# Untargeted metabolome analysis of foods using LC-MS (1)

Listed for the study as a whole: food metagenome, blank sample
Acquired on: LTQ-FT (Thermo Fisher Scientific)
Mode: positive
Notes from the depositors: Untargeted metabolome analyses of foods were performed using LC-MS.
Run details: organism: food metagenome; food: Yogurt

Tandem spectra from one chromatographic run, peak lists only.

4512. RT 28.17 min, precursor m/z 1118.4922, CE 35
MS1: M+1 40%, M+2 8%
mz <- c(1101.4814, 1100.5050, 1083.6797, 972.5237, 955.3384, 954.4113, 937.3364, 919.6610, 862.2628, 859.3748, 842.3163, 841.4823, 824.3876, 806.3820, 734.5295, 716.5440, 713.4009, 712.4783, 695.4791, 680.2798, 615.5140, 598.3129, 597.6990, 588.3156, 580.2774, 570.2476, 451.2924, 368.2278)
intensity <- c(18, 100, 9, 61, 47, 37, 14, 6, 3, 16, 36, 27, 8, 4, 4, 5, 19, 7, 8, 4, 4, 14, 10, 9, 27, 5, 11, 4)

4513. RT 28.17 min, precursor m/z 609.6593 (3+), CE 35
mz <- c(1826.9612, 1817.4353, 1788.1256, 1280.9276, 807.1485, 806.2693, 805.0742, 796.8407, 773.9814, 749.6025, 748.7188, 739.5527, 717.5396, 712.3056, 689.3812, 675.8372, 650.5538, 640.6688, 597.9554, 588.6650, 587.9722, 570.3211, 549.0235, 524.4438, 522.7302, 332.3286, 268.3349, 220.1882)
intensity <- c(4, 5, 20, 8, 20, 100, 14, 6, 4, 6, 85, 14, 8, 8, 9, 6, 5, 19, 6, 23, 5, 14, 3, 7, 5, 24, 6, 4)

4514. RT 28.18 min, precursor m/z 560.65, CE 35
mz <- c(551.7703, 550.9238, 543.3605, 542.3755, 540.4308, 533.2235, 528.4288, 516.0530, 505.4044, 504.2575, 500.2719, 499.5010, 493.5109, 487.3675, 486.6580, 478.9523, 459.8589, 389.3949, 385.3666, 371.2906, 368.1644, 261.2191, 260.1412, 257.1785, 217.1685)
intensity <- c(1, 15, 4, 12, 5, 1, 1, 1, 4, 22, 4, 100, 6, 7, 10, 3, 3, 5, 4, 1, 2, 2, 7, 2, 3)

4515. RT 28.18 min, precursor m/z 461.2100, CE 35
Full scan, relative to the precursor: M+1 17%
mz <- c(454.2353, 452.9606, 452.3345, 450.1601, 449.2259, 447.9184, 443.1272, 440.1743, 439.3741, 428.0428, 427.4216, 422.0237, 414.9735, 413.3936, 411.0898, 407.3902, 404.2648, 403.1575, 399.3310, 375.1471, 359.6552, 357.2697, 351.8368, 331.3231, 313.2370, 242.1050, 216.0395, 167.1909)
intensity <- c(2, 9, 18, 2, 5, 5, 12, 3, 8, 3, 3, 6, 2, 3, 5, 2, 2, 2, 1, 4, 3, 4, 1, 1, 2, 100, 2, 2)

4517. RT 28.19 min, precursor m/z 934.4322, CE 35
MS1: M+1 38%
mz <- c(916.4695, 898.5384, 880.6093, 787.4849, 769.3520, 759.3754, 752.4592, 751.4557, 750.8533, 746.4738, 742.7898, 734.3611, 733.5612, 724.4941, 688.3787, 670.4017, 653.3226, 652.3736, 634.4599, 617.3342, 599.3878, 582.1910, 581.3309, 564.2870, 563.3597, 500.3760, 429.2023, 401.1075)
intensity <- c(15, 7, 4, 62, 80, 8, 11, 100, 2, 51, 2, 2, 7, 4, 11, 48, 21, 44, 3, 7, 19, 3, 14, 4, 4, 4, 2, 3)

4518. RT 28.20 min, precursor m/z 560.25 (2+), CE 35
mz <- c(973.4520, 972.4883, 955.4138, 954.4858, 860.5118, 859.4017, 841.5547, 748.4966, 734.2787, 732.4700, 731.4771, 730.4156, 640.4931, 633.3450, 616.3938, 615.3182, 551.4778, 550.7476, 543.1224, 542.1096, 504.1142, 499.4045, 493.4960, 487.4902, 486.5066, 389.1940, 385.1278, 260.2338)
intensity <- c(36, 100, 15, 17, 10, 29, 3, 22, 6, 6, 3, 9, 9, 2, 7, 25, 3, 7, 7, 10, 15, 40, 7, 3, 18, 4, 3, 10)

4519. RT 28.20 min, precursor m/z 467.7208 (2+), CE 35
mz <- c(788.4539, 787.3862, 770.3477, 769.3575, 752.5289, 751.4120, 746.3620, 689.3419, 688.4326, 670.3117, 618.3078, 617.3379, 600.2828, 599.2646, 581.4432, 549.3354, 548.3630, 488.2549, 458.7773, 452.2272, 449.8691, 447.1382, 394.4678, 387.2949, 373.7763, 318.1800, 247.0769, 148.0355)
intensity <- c(23, 100, 8, 30, 3, 12, 10, 4, 10, 4, 12, 70, 2, 13, 6, 2, 4, 7, 21, 2, 28, 7, 5, 4, 2, 28, 7, 7)

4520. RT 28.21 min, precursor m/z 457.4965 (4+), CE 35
mz <- c(1806.5509, 641.2116, 640.4860, 596.5051, 570.1871, 555.0054, 537.9468, 537.1735, 532.3699, 531.5627, 528.6063, 516.7172, 499.7794, 493.5504, 449.0367, 444.5059, 442.9649, 441.8275, 438.2333, 437.3011, 432.6959, 430.3017, 428.0215, 423.5492, 420.9353, 419.0077, 411.8561, 217.0736)
intensity <- c(4, 7, 11, 5, 5, 5, 76, 5, 9, 6, 7, 27, 7, 7, 14, 9, 5, 66, 5, 100, 9, 18, 38, 7, 8, 9, 12, 6)

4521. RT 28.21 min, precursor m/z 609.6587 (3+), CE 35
mz <- c(1280.7970, 1279.7611, 807.1076, 806.2258, 798.1619, 797.1988, 774.3610, 752.0202, 750.4280, 749.5467, 748.6630, 740.4553, 739.5074, 717.8643, 697.4426, 689.1058, 688.2920, 641.0405, 590.3631, 589.3789, 588.6061, 583.0413, 570.1629, 561.0909, 549.0640, 332.3193, 219.0938, 217.0025)
intensity <- c(4, 5, 23, 100, 4, 4, 16, 3, 5, 21, 87, 4, 6, 11, 6, 6, 5, 5, 4, 19, 26, 4, 12, 7, 4, 14, 4, 4)

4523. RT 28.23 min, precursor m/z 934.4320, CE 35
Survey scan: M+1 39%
mz <- c(916.3495, 898.4583, 787.4186, 769.3685, 759.2501, 752.4299, 751.4068, 746.3635, 742.4298, 741.3989, 734.4388, 733.3813, 724.2910, 688.3704, 686.2855, 670.2547, 653.3500, 652.3249, 634.2077, 626.3050, 617.4326, 599.3421, 582.2942, 581.3806, 571.0690, 564.3867, 563.2415, 401.3366)
intensity <- c(18, 5, 70, 85, 4, 15, 100, 57, 3, 2, 2, 4, 4, 11, 2, 44, 21, 37, 4, 2, 7, 23, 2, 12, 2, 2, 3, 2)

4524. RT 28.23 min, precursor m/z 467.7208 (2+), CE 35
mz <- c(788.5113, 787.3749, 770.4496, 769.2997, 752.4157, 751.3223, 747.3746, 746.4263, 688.3081, 670.3667, 652.4261, 618.3098, 617.2894, 600.4426, 599.3441, 581.3798, 548.3375, 488.3683, 458.8516, 452.3728, 449.9118, 447.2445, 394.2345, 387.1494, 318.0952, 247.1006, 171.0232, 147.9853)
intensity <- c(25, 100, 7, 30, 5, 8, 2, 7, 13, 5, 3, 11, 62, 2, 15, 3, 5, 9, 20, 2, 29, 12, 5, 5, 24, 4, 2, 11)

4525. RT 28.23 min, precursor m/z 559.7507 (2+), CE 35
mz <- c(973.4709, 972.4759, 956.4211, 955.3926, 954.4586, 860.4348, 859.3605, 842.3286, 841.4454, 748.4853, 734.2867, 732.6690, 730.3293, 640.5684, 633.3129, 616.3210, 615.3171, 550.9593, 542.0743, 505.2748, 504.3193, 499.3792, 493.4773, 487.2582, 486.6024, 389.2726, 385.3427, 260.2518)
intensity <- c(49, 100, 8, 16, 22, 9, 32, 4, 4, 31, 7, 5, 10, 5, 5, 12, 18, 11, 13, 3, 15, 59, 11, 6, 16, 5, 3, 5)

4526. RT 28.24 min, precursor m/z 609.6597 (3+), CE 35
mz <- c(1793.7375, 1737.1521, 1280.6071, 1279.7007, 808.2138, 807.0527, 806.2734, 805.3950, 796.8344, 775.0627, 774.1993, 749.6555, 748.7729, 739.8315, 717.4470, 697.1578, 689.7651, 688.9175, 680.3872, 640.7769, 589.8171, 588.7673, 570.1636, 561.2205, 549.0274, 333.2298, 332.2673, 219.0164)
intensity <- c(3, 3, 5, 9, 3, 22, 100, 12, 5, 5, 6, 15, 61, 6, 5, 5, 5, 8, 4, 11, 13, 39, 14, 5, 8, 3, 10, 5)

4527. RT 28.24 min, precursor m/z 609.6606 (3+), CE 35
mz <- c(1279.7585, 863.8350, 840.6014, 807.5446, 806.6395, 805.9915, 797.5655, 796.8448, 774.3039, 766.1465, 749.2867, 748.6328, 740.0038, 717.6575, 697.4741, 689.7010, 640.8024, 632.0394, 589.3359, 588.6081, 583.8560, 582.7618, 576.5720, 570.3999, 560.8614, 332.3073, 219.2691, 217.1328)
intensity <- c(4, 4, 4, 4, 67, 100, 10, 5, 21, 7, 52, 38, 17, 3, 5, 4, 21, 5, 14, 22, 4, 4, 4, 17, 5, 9, 8, 5)

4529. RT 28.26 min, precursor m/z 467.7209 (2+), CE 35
mz <- c(788.4939, 787.3773, 770.2894, 769.2736, 752.4955, 751.4594, 746.5303, 688.3604, 670.2818, 618.3055, 617.2686, 600.2656, 599.3526, 581.3157, 548.3196, 488.2851, 458.8811, 452.2949, 451.1586, 449.8781, 447.2369, 394.8692, 394.1487, 387.1538, 318.1765, 247.1294, 188.9788, 148.0341)
intensity <- c(21, 100, 7, 28, 2, 8, 12, 11, 5, 11, 63, 2, 11, 3, 6, 8, 19, 2, 2, 23, 9, 2, 3, 4, 27, 3, 2, 12)

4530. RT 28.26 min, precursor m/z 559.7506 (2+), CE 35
mz <- c(973.4280, 972.4807, 956.3938, 955.5003, 954.4018, 860.3037, 859.3408, 842.1924, 748.7115, 732.5875, 731.7971, 730.3364, 640.5436, 616.3347, 615.2159, 597.4064, 551.0089, 548.8062, 542.9804, 541.9573, 505.3976, 504.3445, 499.4996, 493.5959, 486.5218, 459.5156, 430.3621, 260.1304)
intensity <- c(38, 100, 7, 18, 25, 9, 27, 3, 33, 10, 4, 6, 11, 6, 24, 5, 3, 3, 7, 12, 6, 13, 54, 5, 10, 3, 3, 10)

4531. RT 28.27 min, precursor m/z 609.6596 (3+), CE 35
mz <- c(1280.6945, 1279.8300, 808.0296, 806.6459, 805.8472, 797.4850, 792.3977, 774.7646, 773.9059, 749.6812, 748.7983, 740.4232, 739.4236, 689.4313, 640.9008, 598.3674, 589.7006, 588.6529, 582.7959, 570.3094, 567.7241, 548.8288, 539.7590, 537.8201, 526.8586, 332.3166, 219.0643, 217.1928)
intensity <- c(5, 8, 4, 49, 64, 3, 7, 9, 13, 11, 100, 4, 7, 6, 17, 3, 12, 33, 9, 11, 5, 4, 5, 3, 3, 10, 3, 5)

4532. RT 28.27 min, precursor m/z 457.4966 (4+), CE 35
mz <- c(640.6658, 570.8812, 570.1525, 561.2247, 560.5750, 555.0037, 538.6765, 537.8070, 532.9647, 532.1904, 528.5842, 516.9589, 516.3268, 500.1819, 448.9205, 446.6114, 443.0055, 441.8651, 438.0395, 437.2975, 432.6425, 430.1049, 428.0734, 426.2085, 421.1697, 419.0384, 411.9766, 217.2043)
intensity <- c(22, 6, 10, 7, 6, 6, 24, 66, 5, 10, 12, 10, 9, 9, 26, 6, 9, 100, 8, 97, 11, 21, 45, 18, 14, 15, 7, 8)

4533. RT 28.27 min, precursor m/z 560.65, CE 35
mz <- c(553.1400, 551.4744, 550.8027, 542.7482, 542.1059, 540.0870, 538.6152, 533.4062, 511.3027, 505.2091, 504.3304, 503.7177, 501.1127, 499.4567, 493.5624, 488.1097, 487.3459, 486.4389, 478.9722, 468.9665, 459.7742, 427.4733, 390.3384, 385.1817, 368.2132, 260.2222, 242.0679, 217.1084)
intensity <- c(2, 7, 13, 5, 13, 1, 2, 1, 1, 4, 18, 3, 1, 100, 8, 6, 1, 22, 4, 3, 5, 4, 2, 5, 1, 10, 2, 3)

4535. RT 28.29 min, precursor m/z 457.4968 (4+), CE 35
mz <- c(697.0466, 641.1059, 640.4488, 560.9836, 554.8865, 540.2290, 537.9565, 532.2380, 531.2935, 528.6205, 516.4971, 499.7110, 493.5612, 449.1584, 444.5315, 442.9666, 441.9258, 437.2624, 432.5907, 430.6739, 429.8860, 427.9629, 425.9248, 423.4793, 420.8293, 419.0410, 411.9828, 332.4288)
intensity <- c(7, 5, 8, 7, 5, 5, 82, 18, 7, 9, 28, 7, 10, 5, 16, 4, 81, 100, 11, 5, 7, 30, 8, 6, 13, 11, 6, 5)

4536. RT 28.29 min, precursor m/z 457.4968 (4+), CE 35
mz <- c(806.2194, 697.3629, 640.7534, 576.2093, 570.1945, 560.9534, 538.8395, 537.9632, 537.0284, 532.2714, 531.1640, 528.3720, 516.6294, 499.8128, 493.7867, 448.9641, 444.4024, 441.9732, 437.3102, 432.4185, 430.3289, 428.0597, 425.9492, 423.7229, 421.0336, 419.0070, 412.0161, 217.1750)
intensity <- c(3, 6, 18, 3, 5, 4, 5, 58, 4, 7, 7, 4, 22, 8, 9, 24, 5, 91, 100, 5, 12, 36, 14, 5, 8, 9, 6, 5)

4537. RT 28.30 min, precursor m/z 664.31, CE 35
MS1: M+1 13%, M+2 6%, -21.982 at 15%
mz <- c(651.9294, 647.3271, 646.2829, 635.9918, 629.4747, 628.3905, 614.8554, 610.2217, 592.5266, 555.8442, 533.2093, 515.2108, 509.4194, 499.3708, 497.4696, 480.3787, 471.2946, 469.3600, 446.1429, 434.3012, 428.1997, 416.1946, 405.3314, 398.9146, 327.2090, 318.2904, 303.2187, 240.2780)
intensity <- c(5, 8, 100, 6, 7, 18, 6, 12, 3, 5, 47, 23, 12, 12, 11, 9, 3, 6, 16, 24, 19, 15, 3, 3, 4, 5, 4, 3)

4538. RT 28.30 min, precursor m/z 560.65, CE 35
mz <- c(551.4988, 550.8349, 544.4346, 543.3518, 542.3415, 540.2342, 533.2848, 528.3967, 506.3605, 505.2766, 504.2755, 500.7288, 499.5226, 494.5762, 493.5543, 487.3669, 486.5290, 478.9700, 468.9851, 460.1368, 451.3385, 443.4589, 389.3339, 385.2415, 371.0834, 260.0966, 217.1261)
intensity <- c(2, 12, 3, 1, 17, 2, 2, 1, 2, 4, 25, 2, 100, 3, 9, 11, 21, 2, 2, 2, 1, 1, 2, 4, 2, 8, 1)

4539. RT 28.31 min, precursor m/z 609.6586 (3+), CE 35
mz <- c(1280.8718, 1279.7001, 807.1640, 806.2458, 805.3705, 797.1869, 774.7325, 773.9772, 750.1693, 749.1876, 748.4954, 740.6601, 739.6467, 689.2281, 640.5577, 590.3854, 589.3361, 588.5820, 587.9317, 582.7143, 570.6916, 569.9753, 564.4537, 560.6619, 532.6481, 332.2411, 219.0355, 217.1887)
intensity <- c(5, 6, 34, 100, 15, 4, 11, 8, 5, 50, 57, 6, 10, 6, 12, 4, 44, 28, 3, 10, 14, 7, 4, 5, 4, 13, 5, 6)

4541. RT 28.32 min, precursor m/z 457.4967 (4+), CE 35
mz <- c(1812.5873, 697.2557, 641.3832, 640.5059, 567.6822, 560.9918, 555.0678, 539.5104, 537.8871, 531.4482, 528.9846, 516.7060, 507.1782, 499.8332, 493.7771, 448.8705, 444.5871, 441.9389, 437.3311, 432.3557, 430.3337, 427.9914, 425.7160, 421.0093, 419.0495, 412.2207, 405.0625, 217.0721)
intensity <- c(3, 5, 4, 13, 4, 3, 3, 4, 59, 12, 4, 24, 3, 7, 4, 20, 5, 60, 100, 5, 20, 46, 7, 11, 11, 6, 4, 5)

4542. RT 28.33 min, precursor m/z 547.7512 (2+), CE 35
mz <- c(946.5578, 945.5084, 845.4053, 844.3956, 737.7189, 702.8928, 647.4557, 646.4081, 577.4171, 559.7945, 538.8267, 535.2579, 529.9439, 529.3163, 518.2995, 517.1701, 515.5910, 501.9765, 473.4354, 464.5105, 450.2515, 449.2344, 447.2342, 432.4177, 431.3076, 430.5921, 428.0170, 251.2171)
intensity <- c(13, 19, 7, 17, 2, 5, 19, 100, 5, 2, 19, 12, 72, 8, 8, 2, 2, 2, 12, 20, 3, 65, 3, 3, 5, 4, 2, 5)

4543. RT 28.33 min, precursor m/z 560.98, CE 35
mz <- c(552.2125, 551.3098, 542.7238, 521.5215, 505.2285, 504.4288, 501.5820, 500.8119, 499.7221, 493.8484, 488.2602, 487.3067, 478.8246, 460.0883, 450.3365, 386.4262, 368.1977, 261.0796, 260.1183, 185.0567)
intensity <- c(2, 9, 7, 1, 8, 4, 1, 2, 100, 10, 3, 6, 2, 5, 2, 2, 2, 1, 2, 3)

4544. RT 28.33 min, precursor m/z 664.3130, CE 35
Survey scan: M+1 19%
mz <- c(651.8365, 650.5825, 647.3996, 646.2410, 636.2787, 628.3680, 614.7108, 566.8052, 533.2410, 517.3110, 515.3874, 509.4748, 499.3296, 497.4534, 480.3897, 469.9846, 446.3300, 434.2645, 428.2665, 416.2889, 405.3291, 371.3403, 347.2363, 329.3945, 327.2163, 325.3383, 230.9795, 216.1604)
intensity <- c(4, 5, 4, 100, 9, 20, 6, 4, 49, 4, 13, 13, 8, 4, 5, 4, 27, 17, 20, 9, 5, 6, 3, 3, 4, 4, 5, 8)

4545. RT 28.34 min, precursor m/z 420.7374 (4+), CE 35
mz <- c(689.2585, 641.2426, 640.5479, 527.1752, 520.9739, 502.5523, 500.2612, 499.5186, 494.2890, 493.5472, 488.7503, 478.9019, 461.1050, 459.9792, 450.8808, 411.9283, 409.4743, 406.3270, 405.0124, 390.9345, 375.0239, 370.3592, 185.0049, 157.0638)
intensity <- c(1, 1, 2, 5, 5, 1, 1, 59, 2, 100, 4, 4, 2, 5, 1, 8, 1, 1, 4, 2, 2, 12, 6, 4)

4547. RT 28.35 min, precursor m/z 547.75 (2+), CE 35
mz <- c(946.6158, 945.5247, 845.5720, 844.6312, 844.0057, 743.5939, 648.1454, 647.3930, 646.3477, 629.3453, 577.2714, 559.5938, 539.4531, 538.7808, 535.1441, 529.9608, 518.4177, 516.9589, 501.0695, 473.3467, 465.0612, 464.2494, 455.4936, 450.2646, 449.2976, 447.2156, 431.1395, 251.1029)
intensity <- c(5, 18, 7, 16, 3, 2, 2, 13, 100, 6, 7, 2, 5, 11, 5, 62, 8, 3, 2, 10, 6, 13, 3, 4, 63, 2, 3, 6)
